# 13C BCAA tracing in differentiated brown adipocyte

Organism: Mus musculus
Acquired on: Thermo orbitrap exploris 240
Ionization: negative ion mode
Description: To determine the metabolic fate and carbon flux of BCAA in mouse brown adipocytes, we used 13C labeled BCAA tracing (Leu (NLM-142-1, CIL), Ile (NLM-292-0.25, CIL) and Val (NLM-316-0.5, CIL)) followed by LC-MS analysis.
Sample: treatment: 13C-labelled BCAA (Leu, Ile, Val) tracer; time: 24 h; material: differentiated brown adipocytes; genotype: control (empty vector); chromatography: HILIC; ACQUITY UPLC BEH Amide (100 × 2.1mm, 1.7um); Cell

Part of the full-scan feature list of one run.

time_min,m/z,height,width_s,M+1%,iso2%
0.64,299.0267,9.2e5,3,-,-
0.64,349.2049,9.0e5,4,-,-
0.64,126.9957,7.2e5,3,-,-
0.64,221.1549,6.8e5,3,-,-
0.64,266.1195,6.4e5,3,-,-
0.64,281.1251,2.8e5,5,-,-
0.64,119.0170,2.1e5,24,-,-
0.64,265.0752,2.1e5,10,-,-
0.64,210.0410,2.1e5,3,-,-
0.64,201.0071,1.8e5,6,-,-
0.64,212.0748,1.2e5,10,-,-
0.64,112.0039,1.1e5,9,-,-
0.64,146.9641,1.1e5,5,-,-
0.64,112.0517,8.0e4,19,-,-
0.65,172.9579,8.3e5,6,-,-
0.65,254.9612,5.8e5,4,-,-
0.65,232.9248,5.5e5,7,-,-
0.65,314.9280,3.9e5,4,-,-
0.65,84.9512,3.8e5,6,-,-
0.65,166.0146,2.8e5,3,-,-
0.65,437.0398,2.2e5,4,-,-
0.65,225.0921,1.9e5,3,-,-
0.65,292.9461,1.8e5,4,-,-
0.65,167.9317,1.6e5,3,-,-
0.65,396.9306,1.6e5,4,-,-
0.65,506.1965,1.5e5,3,-,-
0.65,458.2065,1.5e5,3,-,-
0.65,336.9645,1.3e5,5,-,-
0.65,232.9792,1.2e5,4,-,-
0.65,84.9931,1.0e5,7,-,-
0.65,196.9943,1.0e5,6,-,-
0.65,412.9046,9.2e4,4,-,-
0.65,155.9609,9.0e4,7,-,-
0.65,116.9209,8.8e4,6,-,-
0.67,374.2617,1.1e6,5,-,-
0.67,138.0197,1.1e6,3,-,-
0.67,111.0201,7.5e5,5,-,-
0.67,169.0870,6.2e5,3,-,-
0.67,130.9442,6.0e5,10,-,-
0.67,499.3278,4.5e5,3,-,-
0.67,183.0048,4.2e5,3,-,-
0.67,120.0569,2.9e5,4,-,-
0.67,137.9406,2.4e5,7,-,-
0.67,179.0714,1.5e5,3,-,-
0.67,208.9873,1.2e5,5,-,-
0.67,154.9475,1.1e5,8,-,-
0.67,201.9064,1.1e5,25,-,-
0.68,167.0379,1.0e6,10,-,-
0.68,135.9452,6.6e5,6,-,-
0.68,188.9863,3.5e5,6,-,-
0.68,241.0872,3.0e5,4,-,-
0.68,237.1497,1.7e5,4,-,-
0.69,168.0303,7.7e5,3,-,-
0.69,285.0441,6.0e5,5,-,-
0.69,119.9471,5.8e5,58,-,-
0.69,144.0455,5.3e5,3,-,-
0.69,193.0871,5.2e5,3,-,-
0.69,115.9208,4.9e5,13,-,-
0.69,181.0507,3.4e5,3,-,-
0.69,79.9573,2.9e5,11,-,-
0.69,92.9280,1.7e5,3,-,-
0.71,253.1422,1.1e6,3,-,-
0.71,213.0155,3.3e5,8,-,-
0.71,367.2852,2.2e5,3,-,-
0.71,98.0247,2.0e5,4,-,-
0.71,221.0669,1.5e5,4,-,-
0.72,277.1447,1.1e6,8,-,-
0.72,207.0121,1.0e6,3,-,-
0.72,177.0405,1.0e6,3,-,-
0.72,241.1447,9.5e5,4,-,-
0.72,239.2017,9.1e5,5,-,-
0.72,461.3122,8.9e5,3,-,-
0.72,303.2332,8.7e5,3,-,-
0.72,365.2670,7.1e5,3,-,-
0.72,377.2362,6.5e5,3,-,-
0.72,299.2593,5.9e5,3,-,-
0.72,202.0671,4.4e5,4,-,-
0.72,269.1393,4.4e5,5,-,-
0.72,340.2101,4.4e5,4,-,-
0.72,436.2553,4.0e5,3,-,-
0.72,363.2513,3.6e5,3,-,-
0.72,154.0636,2.6e5,5,-,-
0.72,169.1234,2.5e5,3,-,-
0.72,248.0801,2.4e5,4,-,-
0.72,202.0598,2.3e5,10,-,-
0.72,157.0062,2.3e5,3,-,-
0.72,235.1817,2.0e5,5,-,-
0.72,267.0908,1.9e5,29,-,-
0.72,227.9974,1.7e5,4,-,-
0.72,203.0883,1.6e5,4,-,-
0.72,176.0718,1.2e5,3,-,-
0.74,238.9592,1.1e6,5,-,-
0.74,201.0257,9.6e5,4,-,-
0.74,344.2188,6.4e5,3,-,-
0.74,268.0981,5.6e5,3,-,-
0.74,260.0963,2.6e5,3,-,-
0.74,368.2417,8.4e4,7,-,-
0.75,316.9214,1.1e6,4,-,-
0.75,244.8973,8.0e5,2,-,-
0.75,143.9915,7.8e5,14,-,-
0.75,225.9267,6.6e5,2,-,-
0.75,162.9399,5.5e5,5,-,-
0.75,401.8985,5.3e5,5,-,-
0.75,332.8955,4.8e5,5,-,-
0.75,417.8726,4.0e5,5,-,-
0.75,243.8995,3.7e5,3,-,-
0.75,142.0203,2.2e5,22,-,-
0.75,247.9176,1.9e5,3,-,-
0.75,245.8949,1.8e5,2,-,-
0.75,235.9738,1.5e5,10,-,-
0.75,203.0228,1.2e5,8,-,-
0.75,148.9702,1.2e5,7,-,-
0.75,522.9478,1.2e5,2,-,-
0.75,307.0132,7.9e4,16,-,-
0.76,356.1711,6.7e5,5,19,-
0.76,161.9136,2.5e5,5,-,-
0.76,124.9841,1.9e5,8,-,-
0.76,231.0430,1.8e5,5,-,-
0.76,508.3129,9.5e4,3,-,-
0.76,378.1532,8.2e4,5,-,-
0.76,143.0715,8.1e4,4,-,-
0.78,289.9591,1.8e5,5,-,-
0.78,169.0174,1.6e5,6,-,-
0.78,236.1055,1.0e5,6,-,-
0.79,239.1265,8.9e5,5,11,-
0.79,225.1109,2.6e5,6,-,-
0.79,321.1297,1.5e5,4,-,-
0.79,242.1011,1.2e5,4,-,-
0.79,286.9845,9.1e4,5,-,-
0.79,185.0093,8.3e4,9,-,-
0.79,329.1528,8.3e4,6,-,-
0.80,241.0216,6.7e5,8,8,-
0.80,253.1115,4.9e5,5,13,-
0.80,245.0432,3.0e5,9,15,-
0.80,91.0553,2.1e5,14,-,-
0.80,232.9247,1.7e5,10,-,-
0.80,255.1006,1.3e5,4,-,-
0.80,220.9988,9.7e4,10,-,-
0.80,209.0454,8.5e4,13,-,-
0.80,215.0821,8.3e4,4,-,-
0.80,329.9888,7.7e4,5,-,-
0.82,337.0238,5.2e5,4,12,-
0.82,179.0381,3.5e5,19,-,-
0.82,126.9360,3.0e5,10,-,-
0.82,292.0151,2.7e5,6,-,-
0.82,229.1446,2.5e5,7,-,-
0.82,116.9725,2.3e5,17,-,-
0.82,128.9330,2.1e5,9,-,-
0.82,294.0122,2.0e5,6,-,-
0.82,252.1164,9.0e4,7,-,-
0.82,327.9919,8.6e4,8,-,-
0.82,357.0073,7.6e4,7,-,-
0.83,205.0718,2.6e5,11,-,-
0.83,310.9024,7.9e4,11,-,-
0.83,130.9573,7.5e4,14,-,-
0.85,114.9948,3.7e5,13,-,-
0.85,237.0804,3.4e5,8,-,-
0.85,289.9420,1.6e5,8,-,-
0.85,162.9715,1.4e5,12,-,-
0.86,112.9858,1.1e6,5,-,-
0.86,248.0177,1.9e5,10,-,-
0.86,323.1899,1.7e5,3,-,-
0.86,189.0769,1.3e5,7,-,-
0.86,228.0336,7.7e4,8,-,-
0.87,121.0296,4.9e5,9,-,-
0.87,206.9969,3.5e5,16,-,-
0.87,284.9705,2.9e5,9,15,64
0.87,287.9450,2.6e5,9,-,-
0.87,112.9550,2.5e5,3,-,-
0.87,225.1861,2.3e5,6,-,-
0.87,149.0245,1.4e5,12,-,-
0.87,213.1860,1.4e5,5,-,-
0.87,260.9260,1.0e5,11,-,-
0.87,121.0885,8.7e4,32,-,-
0.87,130.0138,8.5e4,29,-,-
0.87,298.9552,8.4e4,8,-,-
0.87,314.9280,8.0e4,11,-,-
0.89,133.9919,6.5e5,8,-,-
0.89,233.9730,1.2e5,11,-,-
0.89,262.9231,1.1e5,8,-,-
0.89,184.9381,8.6e4,14,-,-
0.89,112.9900,8.2e4,11,-,-
0.90,295.1583,1.2e5,4,-,-
0.90,281.1735,9.3e4,4,-,-
0.90,155.0170,7.9e4,4,-,-
0.90,296.9688,7.5e4,4,-,-
0.90,202.9623,7.5e4,5,-,-
0.92,116.9286,7.4e5,50,-,-
0.92,115.0036,7.2e5,4,11,-
0.92,277.1811,2.0e5,3,-,-
0.92,215.0381,1.9e5,5,-,-
0.92,193.0720,1.5e5,10,-,-
0.92,321.1055,1.4e5,8,-,-
0.92,251.1138,1.0e5,10,-,-
0.92,230.0073,9.7e4,9,-,-
0.92,302.0567,7.8e4,5,-,-
0.93,112.9551,7.0e5,12,-,-
0.93,415.3216,5.4e5,4,-,-
0.93,112.0041,5.4e5,15,-,-
0.93,511.3102,3.1e5,4,-,-
